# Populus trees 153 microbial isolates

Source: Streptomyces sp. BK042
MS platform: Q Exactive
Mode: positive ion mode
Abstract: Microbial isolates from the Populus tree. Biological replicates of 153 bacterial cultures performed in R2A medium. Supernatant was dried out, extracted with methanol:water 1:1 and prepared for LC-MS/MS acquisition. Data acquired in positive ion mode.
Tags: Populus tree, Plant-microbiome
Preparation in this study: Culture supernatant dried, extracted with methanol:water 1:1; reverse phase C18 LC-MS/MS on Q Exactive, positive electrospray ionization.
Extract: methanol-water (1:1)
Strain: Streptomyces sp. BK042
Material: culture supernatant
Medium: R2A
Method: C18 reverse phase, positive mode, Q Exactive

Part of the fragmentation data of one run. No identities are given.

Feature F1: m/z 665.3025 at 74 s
- 442.2409=45.9
- 443.2448=4.0
- 460.2509=4.0
- 539.2937=7.9
- 557.3044=100.0
- 558.3071=15.5

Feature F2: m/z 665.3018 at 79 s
- 442.2410=45.4
- 539.2940=8.5
- 557.3044=100.0
- 558.3074=13.7

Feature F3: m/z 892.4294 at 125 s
- 442.2410=36.4
- 766.4199=5.7
- 767.4077=4.3
- 784.4315=100.0
- 785.4339=16.7

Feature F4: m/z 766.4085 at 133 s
- 156.1131=3.3
- 172.1081=4.9
- 189.1347=3.5
- 302.2188=75.0
- 303.2217=5.4
- 371.2403=3.5
- 382.2094=3.5
- 399.2358=5.2
- 400.1905=5.7
- 400.2192=5.1
- 417.2460=10.6
- 442.2406=5.8
- 443.2449=8.8
- 532.2403=7.1
- 549.2682=5.2
- 657.3762=14.8
- 658.3788=10.5
- 766.4099=100.0

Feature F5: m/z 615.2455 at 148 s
- 185.0558=5.5
- 185.1651=7.7
- 203.0660=6.6
- 213.1601=12.7
- 231.0978=24.6
- 259.0746=10.8
- 275.1064=5.4
- 277.0857=12.2
- 293.1629=12.5
- 295.0960=100.0
- 296.0982=5.6
- 321.1578=10.5
- 360.1953=22.7
- 369.1772=5.5
- 394.1642=5.3
- 443.2507=11.5
- 507.2484=5.6
- 615.2379=7.4

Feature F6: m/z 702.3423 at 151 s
- 282.1197=5.2
- 299.1469=5.9
- 317.1568=6.1
- 393.1516=4.1
- 411.1623=14.8
- 428.1889=19.1
- 527.2571=5.6
- 545.2678=16.0
- 630.3574=9.0
- 640.3416=10.0
- 658.3523=100.0
- 659.3549=21.8

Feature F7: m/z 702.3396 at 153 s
- 132.0657=8.4
- 241.1185=7.7
- 258.1449=9.8
- 286.1399=16.1
- 299.1465=6.5
- 317.1575=6.0
- 354.2028=7.2
- 411.1622=14.6
- 428.1889=21.6
- 458.1886=11.3
- 507.2569=6.6
- 525.2671=8.7
- 543.2769=9.1
- 545.2679=15.3
- 630.3579=9.0
- 640.3420=9.5
- 658.3523=100.0
- 659.3549=20.7

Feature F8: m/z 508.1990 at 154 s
- 110.0712=5.1
- 166.0611=11.1
- 186.1237=5.8
- 200.1393=4.7
- 223.1554=7.4
- 228.1344=4.2
- 234.1237=16.9
- 251.1503=100.0
- 252.1540=6.8
- 269.1608=4.2
- 277.1184=4.6
- 287.1172=24.9
- 297.1016=6.5
- 365.1641=6.3
- 382.1908=22.2
- 400.2014=75.8
- 401.2044=9.3

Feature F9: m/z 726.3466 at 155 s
- 122.0601=10.4
- 172.0606=4.7
- 188.1394=5.4
- 189.0871=4.2
- 205.0973=8.0
- 218.1179=4.4
- 232.1293=11.0
- 275.1391=10.5
- 303.1341=29.7
- 318.1814=6.6
- 329.1497=100.0
- 330.1528=9.7
- 346.1761=5.5
- 375.1398=16.0
- 446.1770=13.4
- 517.2288=4.3
- 560.2719=4.7

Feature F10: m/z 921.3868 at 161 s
- 104.0529=16.0
- 171.1128=11.1
- 181.0973=9.2
- 189.0873=6.6
- 199.1079=28.3
- 217.0821=22.4
- 233.0956=6.0
- 265.0857=31.1
- 312.1378=18.2
- 330.1490=10.4
- 346.1248=39.1
- 366.1345=8.1
- 376.1173=5.7
- 445.1756=8.1
- 463.1860=100.0
- 464.1902=6.2

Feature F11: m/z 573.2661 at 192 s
- 122.0601=100.0
- 130.0864=4.4
- 187.1077=14.4
- 196.0718=6.0
- 219.0767=8.5
- 220.1083=6.0
- 248.1031=21.5
- 264.1235=10.5
- 265.1294=7.8
- 276.0980=32.5
- 293.1245=44.8
- 297.1231=4.8
- 325.1184=5.5
- 397.1509=35.1
- 398.1530=5.2
- 459.1871=4.4

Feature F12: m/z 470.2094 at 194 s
- 150.0584=10.0
- 185.1650=100.0
- 186.1682=4.6
- 194.0941=7.9
- 212.1046=6.3
- 213.1599=82.1
- 214.1631=5.0
- 249.1269=8.2
- 293.1626=54.3
- 321.1577=14.5

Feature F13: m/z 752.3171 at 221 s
- 110.0713=7.0
- 166.0612=9.5
- 207.1242=25.9
- 235.1192=100.0
- 236.1228=5.2
- 245.1133=4.2
- 253.1298=12.0
- 262.1553=4.7
- 295.1443=7.8
- 350.1826=82.2
- 351.1859=7.2
- 387.1820=7.8
- 501.2614=16.8
- 529.2561=42.6
- 530.2589=9.4
- 547.2675=6.6
- 644.3198=95.4
- 645.3226=22.3

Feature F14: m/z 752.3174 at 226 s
- 110.0713=6.6
- 120.0808=4.6
- 166.0612=9.8
- 207.1242=21.8
- 235.1191=100.0
- 236.1230=4.6
- 253.1295=11.0
- 295.1442=6.8
- 350.1826=79.4
- 351.1861=6.7
- 387.1818=8.0
- 392.1971=4.9
- 501.2613=15.9
- 529.2560=43.3
- 530.2589=6.6
- 547.2661=4.6
- 644.3196=90.6
- 645.3225=20.1

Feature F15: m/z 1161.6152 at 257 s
- 283.1766=4.7
- 486.2677=7.2
- 590.3298=5.2
- 608.3397=4.9
- 612.3356=42.6
- 750.4147=28.3
- 756.4621=6.9
- 781.4941=6.8
- 853.4778=100.0
- 854.4800=11.2
- 876.4825=72.8
- 877.4854=10.0
- 1018.5552=4.6
- 1117.6255=81.3
- 1118.6273=15.1

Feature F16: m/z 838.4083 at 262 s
- 188.0707=6.7
- 201.1235=7.8
- 205.0973=14.0
- 229.1185=22.1
- 254.1136=4.1
- 279.1453=83.3
- 280.1490=5.1
- 307.1401=100.0
- 308.1436=6.8
- 316.1294=17.0
- 389.1819=4.4
- 406.2087=61.9
- 407.2127=5.7
- 505.2774=9.6

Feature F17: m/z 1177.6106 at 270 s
- 283.1761=6.7
- 486.2688=12.6
- 612.3357=45.5
- 750.4151=44.2
- 754.4484=6.4
- 772.4550=7.1
- 777.4154=4.1
- 851.4623=21.7
- 869.4725=100.0
- 870.4724=7.0
- 876.4826=90.9
- 877.4853=9.3
- 1006.5923=5.0
- 1034.5493=5.7
- 1115.6121=43.6
- 1133.6199=89.7
- 1134.6204=9.0
